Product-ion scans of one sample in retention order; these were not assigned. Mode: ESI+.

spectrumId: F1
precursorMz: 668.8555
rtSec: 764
mz: [226.954, 227.127, 227.961, 265.961, 362.935, 430.920, 431.919, 432.919, 498.905, 566.876]
I: [100, 17, 23, 28, 21, 30, 14, 16, 22, 18]

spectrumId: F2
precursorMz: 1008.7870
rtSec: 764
mz: [158.966, 226.954, 227.954, 394.312, 401.954, 430.911, 647.562, 668.851, 906.831, 974.859]
I: [23, 100, 19, 18, 25, 49, 22, 19, 18, 19]

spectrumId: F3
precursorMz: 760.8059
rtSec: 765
mz: [158.963, 216.921, 226.950, 265.955, 294.934, 336.922, 352.899, 362.928, 404.914, 498.903]
I: [15, 28, 100, 15, 15, 18, 38, 16, 24, 17]

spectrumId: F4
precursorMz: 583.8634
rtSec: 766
mz: [158.965, 192.927, 226.953, 228.965, 242.927, 243.938, 265.965, 310.913, 336.926, 413.265]
I: [34, 17, 100, 23, 35, 65, 17, 18, 18, 22]

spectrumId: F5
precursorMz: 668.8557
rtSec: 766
mz: [158.963, 226.951, 283.264, 294.937, 362.921, 430.909, 462.868, 472.904, 498.897, 566.895]
I: [19, 100, 22, 15, 26, 20, 14, 21, 21, 29]

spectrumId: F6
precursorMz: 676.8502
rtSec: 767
mz: [106.953, 158.970, 165.059, 200.951, 226.954, 265.948, 265.968, 336.925, 404.916, 472.903]
I: [20, 33, 25, 54, 100, 27, 36, 79, 71, 74]

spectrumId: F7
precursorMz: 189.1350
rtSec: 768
mz: [100.955, 106.946, 134.095, 135.102, 145.091, 149.118, 159.093, 171.088, 172.092, 174.129]
I: [19, 15, 100, 18, 18, 63, 18, 15, 21, 17]

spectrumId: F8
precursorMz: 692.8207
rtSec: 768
mz: [200.953, 216.925, 226.951, 227.953, 270.976, 352.896, 362.921, 404.907, 420.885, 689.535]
I: [15, 40, 100, 21, 16, 17, 19, 28, 19, 14]

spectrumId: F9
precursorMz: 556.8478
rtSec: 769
mz: [107.971, 141.963, 148.940, 158.964, 200.955, 216.923, 226.948, 227.955, 298.924, 489.148]
I: [22, 18, 18, 28, 26, 58, 100, 16, 20, 23]

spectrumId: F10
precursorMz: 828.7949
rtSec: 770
mz: [200.948, 226.949, 270.976, 286.923, 352.896, 406.938, 420.887, 430.911, 489.901, 608.878]
I: [19, 100, 22, 31, 41, 19, 33, 27, 26, 19]

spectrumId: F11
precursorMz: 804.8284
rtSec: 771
mz: [158.965, 209.082, 226.952, 294.937, 362.923, 430.913, 498.897, 500.906, 566.878, 703.873]
I: [16, 15, 100, 17, 36, 37, 20, 17, 20, 14]

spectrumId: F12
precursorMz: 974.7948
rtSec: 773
mz: [158.966, 226.954, 362.926, 430.913, 498.897, 499.907, 566.887, 567.890, 634.872, 702.862]
I: [46, 100, 59, 99, 46, 30, 61, 27, 51, 32]

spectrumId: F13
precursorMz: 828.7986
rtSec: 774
mz: [216.923, 226.950, 352.896, 362.921, 404.906, 420.889, 422.883, 430.918, 472.912, 566.879]
I: [24, 100, 32, 22, 21, 43, 27, 29, 20, 24]

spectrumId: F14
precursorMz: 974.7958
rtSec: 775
mz: [158.967, 226.952, 362.923, 430.913, 431.908, 498.909, 566.887, 568.885, 634.881, 702.860]
I: [32, 64, 61, 100, 43, 81, 48, 26, 44, 44]

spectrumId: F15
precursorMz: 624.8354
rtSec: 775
mz: [158.966, 200.954, 216.922, 218.919, 226.954, 274.184, 298.916, 336.928, 381.289, 504.887]
I: [38, 17, 55, 30, 100, 15, 17, 15, 13, 18]

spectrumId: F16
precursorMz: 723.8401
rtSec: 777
mz: [226.951, 227.957, 228.952, 362.928, 380.952, 430.921, 634.915, 676.876, 685.431, 686.426]
I: [100, 30, 20, 26, 21, 21, 21, 22, 22, 25]

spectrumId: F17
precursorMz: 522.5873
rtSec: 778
mz: [144.984, 158.963, 185.883, 226.955, 230.926, 268.966, 270.981, 291.158, 323.209, 476.957]
I: [58, 63, 56, 100, 48, 50, 61, 67, 52, 55]

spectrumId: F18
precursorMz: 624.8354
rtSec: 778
mz: [158.964, 194.126, 201.965, 216.925, 218.921, 226.952, 235.134, 294.942, 299.913, 362.926]
I: [43, 13, 14, 58, 15, 100, 13, 13, 22, 21]

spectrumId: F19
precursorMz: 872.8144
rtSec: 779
mz: [226.951, 294.938, 362.926, 430.914, 449.091, 461.909, 498.907, 566.897, 634.881, 770.852]
I: [100, 22, 36, 40, 16, 17, 20, 30, 24, 16]

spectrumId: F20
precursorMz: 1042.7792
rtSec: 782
mz: [158.963, 226.952, 227.958, 294.941, 362.930, 430.916, 498.904, 566.888, 634.883, 702.869]
I: [25, 100, 32, 48, 99, 49, 60, 73, 76, 99]

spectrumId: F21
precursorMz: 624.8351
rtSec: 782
mz: [158.969, 216.924, 226.953, 352.893, 354.892, 362.930, 404.917, 420.886, 422.874, 430.916]
I: [22, 19, 100, 43, 35, 42, 21, 34, 28, 33]

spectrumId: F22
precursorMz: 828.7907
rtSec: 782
mz: [158.968, 226.952, 336.927, 352.895, 362.932, 420.889, 422.884, 430.913, 488.881, 608.880]
I: [42, 100, 20, 19, 16, 42, 22, 47, 24, 18]

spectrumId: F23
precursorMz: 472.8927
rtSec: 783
mz: [90.976, 134.998, 158.967, 191.112, 200.954, 226.951, 238.930, 249.155, 290.878, 471.322]
I: [18, 35, 16, 16, 100, 24, 18, 17, 18, 28]

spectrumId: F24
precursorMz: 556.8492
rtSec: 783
mz: [158.963, 200.954, 216.926, 218.920, 226.951, 227.955, 294.938, 298.917, 301.250, 336.933]
I: [100, 49, 38, 24, 92, 22, 19, 32, 21, 32]

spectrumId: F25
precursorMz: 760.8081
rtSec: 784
mz: [158.965, 216.935, 226.951, 362.924, 420.886, 422.883, 430.913, 498.893, 557.907, 702.855]
I: [16, 19, 100, 42, 51, 15, 23, 15, 15, 16]

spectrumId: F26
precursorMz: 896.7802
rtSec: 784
mz: [158.962, 226.952, 227.953, 294.934, 362.926, 420.890, 430.915, 490.870, 556.874, 616.812]
I: [44, 100, 30, 23, 47, 38, 30, 35, 35, 23]

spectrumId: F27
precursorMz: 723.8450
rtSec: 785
mz: [140.955, 158.963, 226.950, 294.943, 362.928, 404.909, 430.910, 431.916, 540.885, 634.904]
I: [23, 32, 100, 25, 23, 31, 57, 23, 33, 28]

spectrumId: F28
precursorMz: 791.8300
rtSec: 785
mz: [158.962, 216.942, 226.952, 227.956, 294.937, 362.921, 447.912, 455.330, 472.894, 498.907]
I: [29, 20, 100, 20, 20, 49, 20, 21, 21, 35]

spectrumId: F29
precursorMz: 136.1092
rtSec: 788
mz: [91.054, 93.061, 94.065, 105.055, 106.066, 120.080, 121.089, 122.092, 134.097, 136.112]
I: [11, 6, 10, 6, 49, 52, 100, 20, 25, 25]

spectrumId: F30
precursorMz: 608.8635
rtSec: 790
mz: [158.963, 200.953, 201.956, 226.952, 242.928, 249.111, 268.939, 294.943, 336.928, 377.221]
I: [5, 100, 6, 29, 6, 4, 5, 4, 13, 4]

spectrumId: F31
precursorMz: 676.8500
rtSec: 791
mz: [158.963, 200.952, 226.951, 268.935, 306.895, 336.928, 337.929, 404.915, 446.898, 498.895]
I: [19, 100, 54, 12, 8, 47, 11, 13, 10, 8]

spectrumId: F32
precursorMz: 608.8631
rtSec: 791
mz: [200.952, 201.960, 226.953, 242.938, 261.908, 336.929, 360.887, 363.935, 378.915, 404.918]
I: [100, 8, 22, 6, 5, 19, 8, 6, 7, 5]

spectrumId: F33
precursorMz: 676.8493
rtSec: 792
mz: [158.963, 200.953, 226.955, 335.886, 336.928, 337.935, 362.927, 378.914, 404.911, 562.877]
I: [16, 100, 42, 12, 88, 19, 12, 17, 27, 12]

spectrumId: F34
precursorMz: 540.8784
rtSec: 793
mz: [158.963, 200.954, 201.053, 226.954, 288.930, 292.904, 334.891, 428.964, 430.903, 461.871]
I: [27, 100, 10, 12, 8, 11, 11, 9, 8, 8]

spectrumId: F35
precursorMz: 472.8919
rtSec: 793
mz: [135.003, 158.964, 163.074, 174.955, 200.066, 200.952, 200.990, 226.956, 246.956, 284.933]
I: [32, 70, 29, 45, 33, 100, 38, 31, 58, 29]

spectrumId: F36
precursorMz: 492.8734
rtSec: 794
mz: [158.965, 220.935, 226.948, 230.924, 278.912, 288.922, 350.890, 381.297, 406.789, 422.836]
I: [16, 100, 13, 14, 15, 54, 16, 16, 16, 14]

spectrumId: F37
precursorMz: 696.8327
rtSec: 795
mz: [220.936, 226.233, 226.952, 288.921, 339.140, 356.920, 362.930, 406.917, 492.887, 534.834]
I: [17, 15, 35, 100, 16, 28, 17, 16, 18, 17]

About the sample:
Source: Acropora yongei
Mass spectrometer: maXis
Preparation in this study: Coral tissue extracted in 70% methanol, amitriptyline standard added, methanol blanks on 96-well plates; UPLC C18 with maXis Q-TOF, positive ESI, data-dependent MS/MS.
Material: coral tissue extract
Extract: 70% methanol
Method: C18 UPLC, positive ESI, maXis Q-TOF
Data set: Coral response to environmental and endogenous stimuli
